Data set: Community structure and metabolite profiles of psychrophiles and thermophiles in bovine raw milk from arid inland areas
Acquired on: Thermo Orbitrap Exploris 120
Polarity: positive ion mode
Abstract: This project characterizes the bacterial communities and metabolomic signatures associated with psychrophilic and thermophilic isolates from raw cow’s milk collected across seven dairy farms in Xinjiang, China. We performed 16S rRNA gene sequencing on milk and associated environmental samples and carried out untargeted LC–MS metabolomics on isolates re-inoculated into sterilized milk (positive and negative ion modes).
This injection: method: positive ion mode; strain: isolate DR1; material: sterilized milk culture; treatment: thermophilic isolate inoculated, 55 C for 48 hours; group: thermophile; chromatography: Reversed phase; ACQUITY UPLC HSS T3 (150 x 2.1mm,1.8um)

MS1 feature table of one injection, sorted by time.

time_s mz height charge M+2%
39 140.0281 3.5e5 - -
39 333.9658 3.0e5 - -
39 261.0053 2.6e5 - -
39 320.9080 2.1e5 - -
40 372.9449 7.0e5 - -
40 128.5199 6.6e5 - -
40 340.9173 6.5e5 - -
40 554.9016 5.6e5 - -
40 411.9249 5.6e5 - -
40 428.9346 5.2e5 - -
40 314.9543 5.0e5 - -
40 540.8823 4.4e5 1 -
40 131.0204 4.0e5 - -
40 442.9177 3.8e5 - -
40 641.8857 3.7e5 - -
40 526.9041 3.7e5 - -
40 260.9617 3.6e5 - -
40 338.9211 3.6e5 - -
40 430.9331 3.3e5 - -
40 296.9435 2.9e5 - -
40 222.9431 2.7e5 - -
40 281.9797 2.3e5 - -
40 111.5193 1.7e5 - -
40 103.0505 1.7e5 - -
40 555.9024 6.4e5 - -
40 638.8846 6.1e5 - -
40 374.9429 6.1e5 - -
40 120.0129 5.2e5 - -
40 373.9453 4.8e5 - -
40 557.8994 4.8e5 - -
40 386.8775 4.6e5 - -
40 698.8754 4.4e5 - -
40 569.8987 4.1e5 - -
40 354.9347 3.9e5 - -
40 162.9677 3.8e5 - -
40 583.3973 3.5e5 - -
40 591.3849 3.3e5 - -
40 577.3871 3.2e5 2 -
40 259.9826 3.0e5 - -
40 486.9246 2.8e5 - -
40 140.0559 2.7e5 - -
40 440.9189 2.7e5 - -
40 334.9625 2.6e5 - -
40 238.0222 2.3e5 - -
40 316.9523 1.9e5 - -
40 231.0356 1.9e5 - -
40 108.9605 1.9e5 - -
40 471.9139 6.3e5 - -
40 639.8870 6.2e5 - -
40 598.8725 6.2e5 1 68
40 269.9495 5.9e5 - -
40 556.8997 5.5e5 - -
40 613.8913 5.3e5 - -
40 611.8922 4.5e5 - -
40 627.8699 4.5e5 - -
40 328.9871 4.4e5 - -
40 387.8743 4.4e5 - -
40 336.9235 4.3e5 - -
40 610.8909 4.3e5 - -
40 642.8834 4.3e5 - -
40 262.0082 4.2e5 - -
40 654.8636 4.1e5 - -
40 111.0059 3.7e5 - -
40 568.8985 3.6e5 - -
40 656.8632 3.5e5 - -
40 192.0623 3.4e5 - -
40 114.0219 3.0e5 - -
40 215.0060 2.9e5 - -
40 108.9624 2.6e5 - -
40 147.0255 2.6e5 - -
40 142.0352 2.5e5 - -
40 131.5210 2.5e5 - -
40 537.9362 2.2e5 - -
40 275.9496 2.2e5 - -
40 451.9514 2.2e5 - -
40 164.0408 2.1e5 - -
40 156.0145 1.9e5 - -
40 488.9275 1.8e5 - -
40 640.8851 6.1e5 - -
40 412.9223 5.8e5 - -
40 227.9847 5.2e5 - -
40 427.9032 5.0e5 - -
40 441.9321 4.7e5 - -
40 325.9529 4.6e5 - -
40 200.9382 4.4e5 - -
40 237.0213 4.3e5 - -
40 542.8807 4.2e5 - -
40 525.9061 3.9e5 - -
40 485.8940 3.7e5 - -
40 137.0070 3.6e5 - -
40 313.9081 3.2e5 - -
40 216.0026 2.8e5 - -
40 105.0035 2.8e5 - -
40 170.0420 2.5e5 - -
40 105.0167 2.4e5 - -
40 307.9685 2.3e5 - -
40 136.5090 2.0e5 - -
40 165.0513 2.0e5 - -
41 513.8886 6.5e5 - -
41 484.8927 6.3e5 - -
41 284.9264 6.2e5 - -
41 312.9213 4.7e5 - -
41 164.0673 4.6e5 - -
41 270.9464 4.3e5 - -
41 144.9572 4.2e5 - -
41 401.9059 4.2e5 - -
41 119.5146 4.0e5 - -
41 101.0277 3.8e5 - -
41 329.9837 3.8e5 - -
41 444.9128 3.4e5 - -
41 113.0098 2.8e5 - -
41 304.9340 2.8e5 - -
41 668.8803 2.7e5 - -
41 311.9078 2.6e5 - -
41 259.9365 2.5e5 - -
41 250.9396 2.4e5 - -
41 367.9655 2.4e5 - -
41 714.8530 2.1e5 - -
41 378.9971 1.8e5 - -
41 243.9602 6.5e5 - -
41 170.0471 6.1e5 - -
41 147.5164 5.9e5 - -
41 556.8597 5.7e5 - -
41 428.8997 4.9e5 - -
41 486.8910 4.7e5 - -
41 185.9838 4.5e5 - -
41 117.9977 3.9e5 - -
41 500.9074 3.7e5 - -
41 139.0182 3.6e5 - -
41 140.5263 3.5e5 - -
41 110.5417 3.5e5 - -
41 285.0243 3.4e5 - -
41 261.0128 2.7e5 - -
41 171.0063 2.5e5 - -
41 493.9277 2.4e5 - -
41 127.5037 2.1e5 - -
41 196.9283 2.1e5 - -
41 492.9306 2.0e5 - -
41 162.0077 6.3e5 - -
41 440.9355 5.1e5 - -
41 147.9901 4.0e5 - -
41 261.9709 3.9e5 - -
41 303.9378 3.5e5 - -
41 124.5003 3.3e5 - -
41 115.4950 3.2e5 - -
41 199.9415 3.2e5 - -
41 120.0327 3.1e5 - -
41 116.0021 2.4e5 - -
41 328.8991 2.4e5 - -
41 458.8562 2.4e5 - -
41 333.8795 2.2e5 - -
41 143.0019 1.3e5 - -
42 102.9705 6.8e5 - -
42 256.9407 3.7e5 - -
42 185.0238 3.6e5 - -
42 528.8644 2.9e5 - -
42 558.8584 2.2e5 - -
42 387.9350 1.6e5 - -
42 271.9172 6.1e5 - -
42 429.8490 5.0e5 - -
42 317.9014 2.3e5 - -
42 184.0286 2.1e5 - -
42 154.9907 1.9e5 - -
42 253.9444 1.3e5 - -
42 199.9276 4.7e5 - -
42 197.9269 3.8e5 - -
42 248.9012 3.1e5 - -
42 198.9287 2.3e5 - -
42 195.9272 2.2e5 - -
42 251.9618 1.8e5 - -
42 230.8904 1.8e5 - -
42 186.9568 7.0e5 - -
42 148.9774 3.5e5 - -
42 265.9039 3.4e5 - -
42 260.9251 2.7e5 - -
42 237.9089 1.9e5 - -
43 171.9933 2.7e5 - -
43 291.9772 5.6e5 - -
43 185.1152 3.4e5 - -
43 173.0789 1.2e5 - -
43 284.9387 5.8e5 - -
43 250.9507 5.8e5 - -
43 420.9020 4.5e5 - -
43 472.9121 4.2e5 - -
43 516.8842 3.9e5 - -
43 194.1181 3.6e5 - -
43 350.8928 3.5e5 - -
43 246.1105 2.0e5 - -
43 290.9432 1.6e5 - -
43 293.9743 1.0e5 - -
44 810.8263 6.5e5 - -
44 782.8515 5.9e5 - -
44 946.8020 5.3e5 - -
44 824.8325 4.3e5 - -
44 756.8458 3.9e5 - -
44 994.8034 3.5e5 1 -
44 486.8672 3.2e5 - -
44 796.8536 2.7e5 - -
44 690.8276 2.6e5 - -
44 758.8141 2.6e5 - -
44 554.8537 2.2e5 - -
44 919.3265 2.1e5 - -
44 222.1131 1.9e5 - -
44 193.1316 1.3e5 - -
44 878.8139 6.8e5 1 -
44 862.3373 6.0e5 2 -
44 892.8221 5.3e5 - -
44 858.8273 4.6e5 - -
44 896.3320 4.3e5 - -
44 828.3437 4.3e5 2 -
44 768.3432 4.1e5 2 -
44 960.8087 4.1e5 - -
44 657.8740 4.0e5 2 -
44 998.3135 3.7e5 - -
44 866.8149 3.7e5 - -
44 631.8685 3.5e5 - -
44 673.8496 3.1e5 - -
44 934.8033 2.4e5 - -
44 859.3265 2.4e5 - -
44 791.3407 2.3e5 - -
44 969.2992 1.8e5 - -
44 442.8706 1.6e5 - -
44 984.3064 1.6e5 - -
44 361.8906 1.5e5 - -
44 874.8017 1.5e5 - -
44 665.8621 5.6e5 - -
44 707.8424 5.5e5 - -
44 870.3259 5.1e5 2 -
44 760.3565 5.0e5 2 -
44 904.3197 4.9e5 2 -
44 848.7936 4.7e5 - -
44 794.3503 4.4e5 - -
44 802.3373 4.2e5 - -
44 930.3257 4.1e5 2 -
44 726.3626 4.0e5 - -
44 972.3081 3.9e5 2 -
44 938.3124 3.7e5 - -
44 734.3504 3.7e5 2 -
44 635.3790 3.6e5 - -
44 984.7694 3.0e5 - -
44 623.8790 2.6e5 - -
44 700.3565 2.5e5 2 -
44 411.8671 2.3e5 - -
44 826.8026 2.3e5 - -
44 359.2412 1.7e5 - -
44 806.8134 1.6e5 - -
44 799.8295 1.6e5 - -
44 389.8857 1.5e5 - -
44 911.8048 6.9e5 1 -
44 945.7995 6.4e5 - -
44 669.3720 6.2e5 2 -
44 741.8362 5.9e5 - -
44 836.3314 5.2e5 2 -
44 889.3103 4.7e5 2 -
44 100.7601 4.0e5 - -
44 817.8086 3.8e5 - -
44 946.3000 3.6e5 - -
44 283.0906 2.8e5 - -
44 844.3193 2.7e5 2 -
44 601.3855 2.4e5 - -
44 776.3315 2.4e5 2 -
44 413.2673 2.1e5 - -
44 818.3123 1.5e5 - -
45 949.3101 7.0e5 2 -
45 666.8258 6.9e5 - -
45 711.3530 6.1e5 2 -
45 712.8207 5.9e5 - -
45 677.3592 4.9e5 2 -
45 851.8018 4.7e5 1 -
45 991.2905 4.6e5 2 -
45 726.8262 4.6e5 - -
45 760.8194 4.5e5 1 -
45 608.8698 3.9e5 - -
45 912.3063 3.4e5 2 -
45 715.8287 2.8e5 - -
45 878.3126 2.8e5 - -
45 719.3403 2.5e5 - -
45 980.2949 2.5e5 2 -
45 927.7788 2.3e5 - -
45 829.3090 1.9e5 2 -
45 618.9038 1.9e5 - -
45 852.3084 1.8e5 2 -
45 754.8781 1.8e5 - -
45 686.8911 1.6e5 - -
45 999.2775 1.6e5 - -
45 464.8617 1.4e5 - -
45 104.5372 1.1e5 - -
45 802.7990 6.8e5 1 30
45 821.3225 6.6e5 2 -
45 508.8580 6.0e5 - -
45 122.9248 5.8e5 - -
45 930.7831 5.7e5 1 -
45 855.3158 5.6e5 2 -
45 923.3038 5.5e5 2 -
45 794.8117 5.3e5 1 -
45 780.8072 4.7e5 - -
45 787.3281 4.4e5 - -
45 692.8324 4.4e5 - -
45 957.2977 4.3e5 2 -
45 753.3337 4.2e5 2 -
45 885.7949 4.1e5 - -
45 326.8878 3.7e5 - -
45 919.7908 3.6e5 1 -
45 783.8148 3.3e5 - -
45 749.8212 3.0e5 - -
45 961.7756 3.0e5 1 -
45 953.7848 2.9e5 - -
45 550.9162 2.4e5 - -
45 757.8142 2.3e5 - -
45 822.8665 2.3e5 - -
45 414.9412 2.2e5 - -
45 349.8928 2.1e5 - -
45 317.1157 2.1e5 - -
45 810.3255 2.1e5 - -
45 176.9366 2.0e5 - -
45 482.9286 2.0e5 - -
45 742.3386 2.0e5 - -
45 660.8045 2.0e5 - -
45 302.1452 1.8e5 - -
45 698.8457 1.8e5 - -
45 795.3148 1.6e5 2 -
45 918.7833 1.5e5 - -
45 102.5350 1.5e5 - -
45 849.7977 1.5e5 - -
45 681.8364 1.4e5 - -
45 862.7970 7.0e5 1 -
45 828.8060 6.9e5 1 -
45 644.8332 5.8e5 - -
45 576.8457 5.1e5 - -
45 916.7814 4.6e5 - -
45 893.7874 3.3e5 - -
45 987.7787 2.7e5 - -
45 479.8549 2.4e5 - -
45 825.8015 2.1e5 - -
45 190.9125 2.1e5 - -
45 265.1123 2.1e5 - -
45 210.9781 1.9e5 - -
45 128.0685 1.9e5 - -
45 388.8542 1.9e5 - -
45 882.3251 1.8e5 - -
45 615.8304 1.7e5 - -
45 592.8172 1.7e5 - -
45 728.7923 1.7e5 - -
45 850.7969 1.6e5 - -
45 689.8289 1.5e5 - -
45 932.7566 1.3e5 - -
45 217.1051 1.1e5 - -
45 714.8216 1.0e5 - -
46 167.0740 5.7e5 - -
46 372.8830 5.1e5 - -
46 134.1178 4.3e5 - -
46 106.0865 3.7e5 - -
46 275.8921 3.5e5 - -
46 621.8430 2.7e5 - -
46 456.8430 2.1e5 - -
46 524.8295 2.0e5 - -
46 510.8584 1.7e5 - -
46 547.8421 1.3e5 - -
46 266.1605 9.7e4 - -
46 281.9051 2.5e5 - -
46 320.8675 1.7e5 - -
46 553.8550 1.5e5 - -
46 796.7797 1.4e5 - -
46 646.8331 1.4e5 - -
46 252.8769 1.1e5 - -
46 253.9103 5.1e5 - -
46 225.9153 2.7e5 - -
46 306.8953 2.6e5 - -
46 236.9075 2.3e5 - -
46 184.8894 1.8e5 - -
46 172.0948 1.1e5 - -
46 130.0170 9.7e4 - -
46 507.1307 4.7e5 1 -
46 523.0647 2.1e5 - -
46 919.2529 1.9e5 - -
46 825.1870 1.7e5 - -
46 105.1043 1.5e5 - -
46 643.1060 1.4e5 - -
46 941.2353 1.3e5 - -
46 162.9073 1.2e5 - -
46 134.0192 1.2e5 - -
46 761.2332 1.0e5 - -
46 186.9813 9.8e4 - -
47 387.0883 6.1e5 - -
47 569.0697 5.9e5 - -
47 757.1999 5.9e5 1 -
47 637.0567 3.2e5 - -
47 114.9717 3.0e5 - -
47 148.9773 2.7e5 - -
47 100.5101 2.4e5 - -
47 663.1345 2.3e5 - -
47 705.0437 2.1e5 - -
47 873.2465 2.1e5 - -
47 184.9859 1.8e5 - -
47 171.9933 1.8e5 - -
47 575.1179 1.7e5 - -
47 731.1216 1.6e5 - -
47 131.9745 1.5e5 - -
47 773.0324 1.4e5 - -
47 102.0341 1.3e5 - -
